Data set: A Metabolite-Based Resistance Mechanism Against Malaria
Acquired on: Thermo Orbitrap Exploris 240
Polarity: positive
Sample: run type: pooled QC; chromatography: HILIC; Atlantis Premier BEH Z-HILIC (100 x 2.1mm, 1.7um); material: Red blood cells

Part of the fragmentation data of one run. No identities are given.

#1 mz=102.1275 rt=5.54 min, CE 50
m/z & 相対強度 \\
56.0496 & 15 \\
102.1276 & 100 \\

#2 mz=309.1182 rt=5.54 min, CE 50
m/z & 相対強度 \\
59.0492 & 51 \\
122.0714 & 100 \\
166.0828 & 29 \\
175.9040 & 29 \\

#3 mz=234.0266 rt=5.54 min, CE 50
m/z & 相対強度 \\
64.1622 & 100 \\
73.6032 & 84 \\
120.6677 & 78 \\
121.5459 & 81 \\
126.4739 & 85 \\
130.8655 & 92 \\

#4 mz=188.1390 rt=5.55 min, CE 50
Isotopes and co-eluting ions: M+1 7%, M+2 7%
m/z & 相対強度 \\
46.0232 & 83 \\
84.3696 & 89 \\
186.0468 & 100 \\

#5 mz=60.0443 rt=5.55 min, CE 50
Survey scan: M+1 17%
m/z & 相対強度 \\
42.0337 & 2 \\
43.0178 & 37 \\
60.0444 & 100 \\

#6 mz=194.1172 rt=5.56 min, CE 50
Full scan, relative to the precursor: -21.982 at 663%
m/z & 相対強度 \\
113.9085 & 22 \\
135.0442 & 100 \\
177.8323 & 18 \\
194.1178 & 60 \\

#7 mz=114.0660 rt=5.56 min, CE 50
m/z & 相対強度 \\
44.0495 & 100 \\
86.0714 & 13 \\
114.0662 & 98 \\

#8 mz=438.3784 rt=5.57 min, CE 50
m/z & 相対強度 \\
89.0598 & 81 \\
133.0857 & 78 \\
232.9745 & 73 \\
272.8666 & 100 \\
387.9202 & 77 \\

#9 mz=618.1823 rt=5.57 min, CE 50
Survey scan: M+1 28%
m/z & 相対強度 \\
88.8643 & 35 \\
265.1928 & 32 \\
501.1399 & 100 \\
560.1603 & 77 \\

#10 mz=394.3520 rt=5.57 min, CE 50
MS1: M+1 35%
m/z & 相対強度 \\
57.9518 & 70 \\
153.9321 & 67 \\
233.1022 & 71 \\
387.2067 & 82 \\
394.3510 & 100 \\

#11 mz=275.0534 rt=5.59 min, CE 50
m/z & 相対強度 \\
130.8186 & 100 \\
144.4523 & 93 \\
175.9067 & 92 \\

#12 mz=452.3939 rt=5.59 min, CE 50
m/z & 相対強度 \\
53.9096 & 75 \\
60.3812 & 84 \\
83.5996 & 80 \\
173.5720 & 100 \\
412.8276 & 100 \\

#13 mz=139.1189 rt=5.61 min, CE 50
m/z & 相対強度 \\
44.0486 & 3 \\
47.0532 & 10 \\
74.0866 & 17 \\
92.1101 & 100 \\
139.1193 & 4 \\

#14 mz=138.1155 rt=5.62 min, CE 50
m/z & 相対強度 \\
47.0533 & 9 \\
73.0833 & 18 \\
74.0868 & 12 \\
91.1068 & 100 \\
91.1134 & 20 \\
92.1100 & 49 \\
94.0745 & 6 \\

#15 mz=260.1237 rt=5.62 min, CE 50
m/z & 相対強度 \\
60.0809 & 97 \\
76.6559 & 100 \\
126.9954 & 89 \\
132.2034 & 85 \\
133.6792 & 88 \\
186.8754 & 84 \\

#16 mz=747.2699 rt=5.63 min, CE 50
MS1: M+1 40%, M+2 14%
m/z & 相対強度 \\
78.9052 & 6 \\
337.7681 & 6 \\
483.1299 & 17 \\
497.1415 & 47 \\
498.1518 & 66 \\
557.1627 & 86 \\
616.1744 & 100 \\

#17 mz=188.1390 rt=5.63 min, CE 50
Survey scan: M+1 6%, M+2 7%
m/z & 相対強度 \\
80.8294 & 100 \\
103.6490 & 100 \\

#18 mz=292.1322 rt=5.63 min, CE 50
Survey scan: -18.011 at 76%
m/z & 相対強度 \\
52.2695 & 56 \\
60.0808 & 100 \\
62.2126 & 47 \\
164.1144 & 50 \\
273.4359 & 51 \\

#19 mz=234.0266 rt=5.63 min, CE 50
m/z & 相対強度 \\
73.0621 & 89 \\
107.6292 & 94 \\
188.0220 & 100 \\

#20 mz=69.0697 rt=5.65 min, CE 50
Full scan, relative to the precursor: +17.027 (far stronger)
m/z & 相対強度 \\
41.0385 & 100 \\
69.0700 & 36 \\

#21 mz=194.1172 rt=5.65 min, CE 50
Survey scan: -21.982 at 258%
m/z & 相対強度 \\
58.0651 & 34 \\
111.0820 & 22 \\
135.0443 & 100 \\
194.1167 & 48 \\

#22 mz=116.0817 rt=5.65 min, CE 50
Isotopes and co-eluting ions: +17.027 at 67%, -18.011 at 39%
m/z & 相対強度 \\
70.0650 & 100 \\
98.0713 & 93 \\
116.0820 & 84 \\

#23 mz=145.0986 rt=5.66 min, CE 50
m/z & 相対強度 \\
58.0651 & 100 \\
59.0684 & 73 \\
84.0807 & 39 \\
85.0840 & 81 \\

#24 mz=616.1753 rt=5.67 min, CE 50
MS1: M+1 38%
m/z & 相対強度 \\
467.0953 & 2 \\
468.1024 & 5 \\
481.1096 & 2 \\
482.1176 & 6 \\
483.1261 & 12 \\
484.1329 & 2 \\
496.1355 & 3 \\
497.1417 & 38 \\
497.2357 & 1 \\
498.1499 & 62 \\
543.1494 & 2 \\
557.1628 & 61 \\
557.2757 & 2 \\
616.1757 & 100 \\

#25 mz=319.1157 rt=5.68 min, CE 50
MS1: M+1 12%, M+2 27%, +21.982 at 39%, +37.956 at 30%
m/z & 相対強度 \\
58.0362 & 100 \\
94.3776 & 91 \\
119.5504 & 71 \\
169.5082 & 81 \\

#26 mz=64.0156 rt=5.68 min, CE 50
m/z & 相対強度 \\
45.6867 & 100 \\
54.7822 & 91 \\
59.8180 & 99 \\

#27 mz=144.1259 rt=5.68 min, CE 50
m/z & 相対強度 \\
58.0651 & 100 \\
84.0807 & 74 \\
102.0548 & 11 \\
144.1257 & 8 \\

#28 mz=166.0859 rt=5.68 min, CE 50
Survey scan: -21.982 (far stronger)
m/z & 相対強度 \\
60.0172 & 8 \\
100.1119 & 8 \\
120.0807 & 49 \\
166.0841 & 100 \\

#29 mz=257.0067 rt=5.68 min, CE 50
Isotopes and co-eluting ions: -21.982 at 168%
m/z & 相対強度 \\
59.2154 & 93 \\
59.4881 & 100 \\
119.0059 & 93 \\
125.7334 & 87 \\
165.0501 & 86 \\

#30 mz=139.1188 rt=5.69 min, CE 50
m/z & 相対強度 \\
44.0485 & 3 \\
47.0531 & 8 \\
74.0866 & 16 \\
92.1101 & 100 \\
139.1199 & 4 \\
